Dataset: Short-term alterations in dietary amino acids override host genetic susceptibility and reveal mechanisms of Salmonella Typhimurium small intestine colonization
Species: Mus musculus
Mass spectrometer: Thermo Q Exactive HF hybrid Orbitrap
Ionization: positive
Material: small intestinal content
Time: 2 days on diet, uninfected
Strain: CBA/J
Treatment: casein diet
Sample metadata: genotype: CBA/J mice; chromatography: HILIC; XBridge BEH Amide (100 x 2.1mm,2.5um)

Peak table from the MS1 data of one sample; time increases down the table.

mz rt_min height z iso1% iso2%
503.3146 1.65 5.7e5 - - -
118.0861 1.65 4.4e5 1 9 -
536.2651 1.68 4.9e5 - - -
100.0758 1.69 1.9e6 - - -
74.0964 1.69 3.1e6 - - -
102.1278 1.72 5.4e5 - - -
601.3712 1.72 3.6e5 1 35 -
363.2164 1.75 5.1e5 1 25 -
599.3551 1.76 1.1e6 1 31 7
622.4309 1.76 6.3e5 1 38 7
621.4106 1.76 4.1e5 - - -
323.1964 1.77 3.9e5 1 18 -
383.3303 1.77 3.1e5 - - -
102.1278 1.79 5.8e5 1 9 -
86.8231 1.79 1.5e6 - - -
603.3865 1.80 4.7e5 1 46 -
97.0398 1.80 1.7e6 - - -
640.4049 1.80 5.6e5 1 41 -
591.3890 1.80 3.4e5 1 36 -
86.8240 1.81 7.7e5 - - -
626.4260 1.81 5.6e5 1 43 -
345.6642 1.81 5.4e5 - - -
348.9434 1.81 5.0e5 - - -
346.2921 1.81 5.0e5 - - -
415.3569 1.81 3.0e5 - - -
212.1182 1.81 5.0e5 - - -
86.8232 1.82 1.4e6 - - -
416.2276 1.82 3.0e5 1 21 -
617.3658 1.82 3.0e5 1 49 -
484.3631 1.82 3.3e5 1 37 -
612.4103 1.83 2.3e6 1 39 8
401.3413 1.83 7.2e5 1 33 -
595.3838 1.83 4.3e5 1 35 -
420.2740 1.83 3.3e5 - - -
97.0398 1.83 1.8e6 1 5 -
626.3894 1.83 4.7e5 1 33 -
656.4363 1.84 3.7e5 - - -
74.0964 1.84 3.5e6 - - -
482.3474 1.84 1.6e6 1 29 -
430.3161 1.84 1.1e6 - - -
456.3317 1.84 7.0e5 1 23 -
382.2586 1.85 4.7e5 - - -
397.1789 1.85 3.8e5 - - -
230.1038 1.85 3.1e5 - - -
564.3563 1.85 1.4e6 1 24 6
642.4209 1.85 7.0e5 1 37 10
711.4213 1.85 5.7e5 1 53 -
228.0910 1.85 4.5e5 - - -
538.2665 1.85 4.0e5 1 29 -
492.2024 1.86 2.8e6 - - -
269.0898 1.86 2.6e6 - - -
514.1844 1.86 8.6e5 - - -
746.4046 1.86 3.0e5 1 57 -
291.1453 1.87 2.2e6 1 9 -
245.0922 1.87 4.5e5 1 23 12
292.1657 1.87 1.8e6 1 13 5
548.3251 1.87 9.3e5 - - -
155.1543 1.87 6.6e5 - - -
428.3005 1.87 4.3e5 - - -
418.2585 1.87 4.2e5 1 39 -
249.1115 1.87 3.4e5 - - -
491.1927 1.88 3.2e5 - - -
102.1278 1.88 6.0e5 - - -
170.0600 1.88 3.1e5 - - -
212.1492 1.89 6.0e5 - - -
570.3271 1.89 3.5e5 1 27 -
74.0964 1.92 3.3e6 - - -
480.2777 1.92 1.2e6 1 31 -
300.2015 1.92 1.5e6 1 14 -
388.2538 1.92 1.1e6 1 17 -
124.0586 1.92 1.0e6 1 4 -
256.1753 1.93 1.5e6 1 11 -
344.2277 1.93 1.3e6 - - -
432.2801 1.93 9.3e5 1 22 -
476.3064 1.93 7.5e5 1 26 -
283.1750 1.93 5.9e5 - - -
240.1804 1.93 4.1e5 - - -
133.0859 1.93 3.2e5 - - -
520.3322 1.94 4.4e5 1 24 -
196.1261 1.94 1.1e6 - - -
212.1492 1.94 9.5e5 - - -
614.4260 1.95 2.2e6 1 34 -
151.0965 1.95 1.1e6 - - -
144.9822 1.96 3.9e5 - - -
74.0964 1.97 3.3e6 - - -
151.0965 1.97 1.6e6 - - -
151.0965 1.99 1.9e6 - - -
343.2953 1.99 3.0e5 1 23 -
628.4052 2.00 6.2e5 - - -
151.0965 2.01 1.9e6 1 8 -
168.1231 2.01 6.6e5 1 7 -
298.0967 2.02 4.7e5 - - -
550.3407 2.02 1.5e6 - - -
79.0215 2.03 1.7e6 1 2 -
456.1686 2.03 5.1e5 1 24 -
227.1390 2.03 3.8e5 1 14 -
400.2693 2.03 3.5e5 - - -
551.3441 2.04 4.3e5 - - -
74.0964 2.04 3.3e6 - - -
591.3175 2.06 9.5e5 1 38 -
324.1916 2.08 6.7e5 1 19 -
334.1970 2.08 6.2e5 1 16 -
102.1278 2.09 6.0e5 - - -
121.0396 2.09 5.2e5 - - -
139.0502 2.09 5.0e5 - - -
120.0807 2.09 3.4e5 - - -
289.1393 2.09 2.1e6 - - -
279.1339 2.09 1.4e6 - - -
166.0863 2.09 6.4e5 1 12 -
517.3111 2.09 3.1e5 1 36 -
534.3093 2.10 6.4e5 1 32 -
544.3396 2.10 4.0e5 - - -
550.3866 2.10 3.5e5 - - -
520.2702 2.11 5.8e5 - - -
192.0689 2.11 5.1e5 1 13 -
144.0656 2.11 3.1e5 - - -
516.3183 2.11 2.5e6 - - -
516.3000 2.12 4.2e5 1 20 -
648.3738 2.12 5.9e5 - - -
362.1919 2.14 5.3e5 1 18 -
317.1342 2.14 2.4e6 1 15 -
147.0441 2.14 1.5e6 - - -
116.0705 2.15 5.3e5 - - -
596.3423 2.15 3.0e5 1 35 -
513.2993 2.15 2.3e6 - - -
514.3023 2.17 6.8e5 - - -
222.0761 2.17 9.9e5 1 12 -
521.3428 2.17 4.7e5 - - -
122.0963 2.17 4.6e5 - - -
526.3772 2.18 4.8e5 - - -
522.3554 2.19 1.8e6 1 30 -
510.3555 2.19 7.9e5 1 27 7
700.3371 2.19 4.1e5 1 39 -
594.3998 2.19 3.5e5 - - -
116.0705 2.19 5.3e5 - - -
520.3396 2.21 1.7e6 - - -
577.3736 2.21 4.8e5 1 34 -
221.1213 2.21 3.6e5 - - -
402.2849 2.21 1.4e6 1 25 -
92.0372 2.21 7.7e5 1 9 -
102.1278 2.22 1.4e6 - - -
498.3458 2.22 6.1e5 1 15 -
116.0705 2.22 4.8e5 - - -
439.2549 2.22 4.3e5 - - -
369.0538 2.22 4.1e5 - - -
514.2656 2.22 6.2e5 - - -
559.3627 2.22 3.7e5 1 38 -
593.3333 2.23 1.5e6 - - -
436.2692 2.23 4.4e5 - - -
102.1278 2.24 1.4e6 1 8 -
116.0705 2.24 5.1e5 - - -
127.0502 2.24 3.8e5 - - -
456.2226 2.24 6.6e5 - - -
594.3368 2.24 5.4e5 - - -
500.3574 2.26 3.1e5 - - -
522.2859 2.27 8.3e5 1 31 -
74.0964 2.28 3.2e6 - - -
556.2573 2.29 8.0e5 - - -
545.3616 2.29 4.5e5 1 26 -
1001.6063 2.33 3.6e5 - - -
503.3031 2.33 3.3e5 - - -
482.3238 2.35 1.0e6 1 26 -
561.3368 2.35 3.5e5 - - -
484.2998 2.37 3.8e5 - - -
498.2684 2.37 3.3e5 1 36 -
140.0536 2.37 1.9e6 - - -
483.2968 2.38 2.2e6 - - -
484.2892 2.38 4.0e5 - - -
999.6002 2.39 1.7e6 1 59 -
650.3896 2.39 8.4e5 1 38 -
121.0396 2.39 8.0e5 1 8 -
638.3467 2.39 6.8e5 1 37 -
301.1181 2.39 6.0e5 1 21 -
995.5689 2.39 6.5e5 1 61 -
519.3264 2.40 1.5e6 1 26 6
102.1278 2.40 8.4e5 - - -
515.2868 2.40 1.5e6 - - -
140.0537 2.41 2.0e6 1 5 -
580.3512 2.41 1.5e6 1 34 7
1014.5828 2.41 5.5e5 - - -
573.3567 2.41 3.9e5 - - -
652.3258 2.41 3.8e5 1 41 -
478.2621 2.42 3.6e5 - - -
533.3056 2.43 1.5e6 - - -
457.3383 2.43 4.0e5 - - -
1030.6062 2.43 3.5e5 - - -
1013.5794 2.44 9.4e5 - - -
533.3159 2.45 1.8e6 1 12 -
621.2651 2.45 9.0e5 1 33 -
657.3171 2.45 4.2e5 - - -
528.2801 2.46 4.1e5 1 30 -
556.3300 2.46 4.7e5 - - -
466.2893 2.46 4.4e5 - - -
151.0754 2.47 7.5e5 1 11 -
527.2599 2.47 4.1e5 1 26 -
482.2146 2.48 3.0e5 - - -
656.3135 2.49 1.2e6 - - -
358.2698 2.49 6.4e5 - - -
529.2941 2.49 4.5e5 - - -
316.2117 2.49 4.1e5 - - -
505.2043 2.49 3.3e5 1 32 -
443.3227 2.50 8.1e5 1 29 -
457.2113 2.51 1.2e6 1 22 5
402.2121 2.52 3.0e5 - - -
74.0964 2.52 3.3e6 - - -
503.3147 2.54 2.6e6 1 27 5
139.0502 2.56 6.2e5 - - -
243.1340 2.56 6.0e5 - - -
139.0502 2.57 4.3e5 - - -
102.1278 2.59 5.7e5 - - -
258.1700 2.59 3.4e5 1 16 -
102.1278 2.62 5.5e5 - - -
100.1122 2.63 4.7e5 - - -
761.3025 2.63 3.3e5 - - -
124.0393 2.64 8.7e5 1 6 -
371.1270 2.64 4.1e5 1 19 -
92.0372 2.65 8.6e5 - - -
100.1122 2.65 5.9e5 1 7 -
559.3409 2.66 4.6e5 - - -
124.0393 2.67 6.3e5 - - -
100.1122 2.68 5.3e5 - - -
346.2223 2.69 6.7e5 1 17 -
555.3097 2.70 6.4e5 1 33 -
483.3429 2.73 7.1e5 1 30 -
466.3163 2.74 1.4e6 1 30 -
246.1700 2.75 1.1e6 1 14 -
177.0911 2.75 4.3e5 - - -
136.0618 2.75 3.8e5 - - -
491.1886 2.76 1.3e6 - - -
536.2651 2.76 1.1e6 1 30 -
514.2654 2.76 6.2e5 - - -
1027.5587 2.76 3.3e5 1 52 -
630.4209 2.76 4.9e5 - - -
162.0761 2.76 4.0e5 - - -
488.2390 2.77 9.5e5 1 16 -
513.2443 2.77 4.6e5 - - -
301.1181 2.79 4.6e5 - - -
102.1278 2.80 6.0e5 - - -
136.0618 2.82 1.0e6 - - -
102.1278 2.82 5.5e5 - - -
553.2941 2.83 5.7e5 1 34 -
97.0762 2.83 4.2e5 - - -
344.2066 2.84 9.7e5 1 19 -
253.1123 2.84 7.0e5 - - -
666.3844 2.84 5.6e5 1 45 -
102.1278 2.88 5.6e5 - - -
116.0705 2.89 5.4e5 - - -
599.3548 2.89 4.3e5 - - -
495.2874 2.89 3.9e5 - - -
263.1025 2.90 3.8e5 - - -
118.0861 2.91 3.8e5 - - -
582.3282 2.93 1.6e6 1 32 -
302.1960 2.93 1.6e6 1 16 -
344.2542 2.93 1.2e6 1 17 -
533.2906 2.95 4.1e5 - - -
504.2069 2.95 4.1e5 - - -
468.2494 2.95 3.5e5 - - -
74.0964 2.96 2.5e6 - - -
534.3518 2.98 3.9e5 - - -
151.0614 2.99 4.4e5 - - -
257.1130 3.00 4.5e5 - - -
534.3040 3.00 4.4e5 - - -
441.3070 3.00 3.4e5 - - -
83.0608 3.01 6.0e5 - - -
533.3445 3.01 9.6e5 1 45 -
126.0219 3.02 1.2e6 - - -
560.3349 3.02 7.5e5 - - -
548.3441 3.02 6.5e5 - - -
480.2568 3.02 3.2e5 - - -
533.3473 3.03 1.5e6 1 29 -
151.0614 3.03 4.5e5 - - -
482.2735 3.05 2.0e6 - - -
534.3510 3.05 5.5e5 - - -
119.0855 3.05 3.4e5 - - -
478.2619 3.06 3.5e5 - - -
126.0219 3.07 1.4e6 - - -
436.1601 3.07 3.2e5 - - -
533.3493 3.07 2.2e6 1 32 -
782.9594 3.08 1.1e6 1 25 -
773.9443 3.09 7.2e5 - - -
791.4724 3.09 3.6e5 - - -
518.3052 3.10 2.9e6 1 15 5
500.2840 3.10 1.4e6 - - -
114.6190 3.10 8.6e5 - - -
1041.6061 3.10 5.0e5 - - -
114.7304 3.10 4.7e5 - - -
337.2524 3.10 4.0e5 - - -
497.2757 3.10 3.0e5 - - -
279.1702 3.10 2.5e6 1 15 -
126.0219 3.10 1.6e6 - - -
439.2419 3.10 8.1e5 - - -
159.1169 3.10 4.6e5 - - -
534.3051 3.11 5.4e5 - - -
559.3408 3.11 8.9e5 - - -
116.0705 3.11 7.4e5 - - -
483.2768 3.11 6.5e5 - - -
402.1806 3.11 3.4e5 - - -
404.2066 3.11 3.0e5 - - -
133.3307 3.12 1.2e6 - - -
790.9703 3.12 3.1e5 - - -
133.3291 3.12 1.9e6 - - -
497.3044 3.12 1.3e6 1 32 -
1046.6017 3.12 4.1e5 - - -
355.2630 3.12 3.8e5 - - -
133.5815 3.12 3.1e5 - - -
128.0620 3.12 3.0e5 - - -
1048.6167 3.13 3.1e6 1 58 -
438.2386 3.13 2.5e6 - - -
133.5799 3.13 5.2e5 - - -
105.0699 3.13 4.2e5 - - -
129.0725 3.13 3.5e5 - - -
563.3362 3.13 3.1e5 - - -
482.2841 3.13 2.0e6 - - -
873.4343 3.13 1.4e6 1 48 -
74.0964 3.13 1.7e6 - - -
158.1540 3.13 6.5e5 - - -
318.1811 3.13 6.0e5 - - -
1040.1030 3.14 9.2e5 1 93 36
774.4463 3.14 5.8e5 - - -
423.1981 3.14 3.9e5 - - -
1033.0928 3.14 3.7e5 - - -
1049.1182 3.14 3.2e5 - - -
483.2868 3.14 3.1e5 - - -
229.1183 3.15 2.6e6 1 14 -
533.2945 3.15 7.4e5 - - -
1035.5945 3.15 6.0e5 - - -
534.3516 3.15 5.5e5 - - -
501.2876 3.16 4.4e5 - - -
533.3014 3.16 2.1e6 - - -
782.4577 3.16 1.3e6 1 48 -
1040.6046 3.16 1.2e6 - - -
530.2189 3.16 6.8e5 - - -
536.4591 3.16 6.6e5 - - -
91.0545 3.16 5.7e5 - - -
774.9467 3.16 3.5e5 - - -
345.0868 3.16 3.4e5 - - -
270.1546 3.16 3.3e5 - - -
145.1012 3.16 3.2e5 - - -
480.2570 3.16 3.0e5 - - -
1029.5744 3.17 2.1e6 - - -
533.3064 3.17 1.9e6 - - -
137.0458 3.17 1.0e6 - - -
1032.0913 3.17 7.9e5 - - -
516.2803 3.17 5.1e5 - - -
253.1280 3.18 3.5e5 - - -
533.2742 3.18 3.2e5 - - -
744.4096 3.18 4.7e5 - - -
463.2705 3.19 1.5e6 - - -
1030.5779 3.19 1.3e6 - - -
534.3521 3.19 4.8e5 - - -
533.3767 3.19 4.2e5 - - -
232.1543 3.20 1.9e6 - - -
137.0458 3.20 7.7e5 - - -
118.1225 3.20 4.4e5 - - -
394.1608 3.21 4.8e5 - - -
496.2725 3.22 8.7e5 - - -
530.3150 3.22 5.0e5 - - -
1027.5586 3.22 3.4e5 - - -
74.0964 3.23 2.3e6 - - -
760.4771 3.24 5.6e5 1 46 -
74.0963 3.24 2.3e6 - - -
436.2635 3.24 4.3e5 - - -
459.3174 3.25 7.0e5 - - -
139.0502 3.25 3.9e5 - - -
516.2803 3.25 3.6e5 - - -
547.3408 3.25 1.5e6 - - -
435.2600 3.26 1.6e6 - - -
114.0661 3.28 2.7e6 - - -
602.3216 3.28 3.3e5 1 32 -
104.0706 3.28 4.0e5 - - -
209.1019 3.28 3.6e5 - - -
92.0372 3.29 9.6e5 - - -
321.1113 3.29 5.1e5 - - -
313.1544 3.30 4.2e5 - - -
459.2051 3.30 3.8e5 - - -
407.2386 3.31 8.2e5 1 20 -
115.0694 3.31 7.6e5 - - -
458.2018 3.33 1.5e6 - - -
429.3070 3.33 3.2e5 - - -
74.0964 3.34 3.3e6 - - -
92.0372 3.35 8.0e5 - - -
73.0760 3.35 3.4e5 - - -
268.1039 3.35 1.8e6 1 12 -
116.0705 3.35 8.0e5 - - -
378.2385 3.36 8.8e5 1 24 -
471.2018 3.36 4.5e5 - - -
137.0458 3.37 2.3e6 - - -
629.3574 3.38 4.3e5 - - -
115.0631 3.38 3.9e5 - - -
512.2676 3.39 1.6e6 1 32 6
116.0708 3.39 6.1e5 - - -
449.2756 3.40 1.0e6 - - -
352.1653 3.40 5.8e5 - - -
74.0964 3.41 3.4e6 - - -
366.1518 3.42 4.9e5 1 15 -
102.1278 3.43 6.1e5 - - -
466.1344 3.43 4.7e5 1 24 -
769.3650 3.44 1.5e6 1 45 -
302.1960 3.44 6.3e5 - - -
340.1753 3.44 5.9e5 - - -
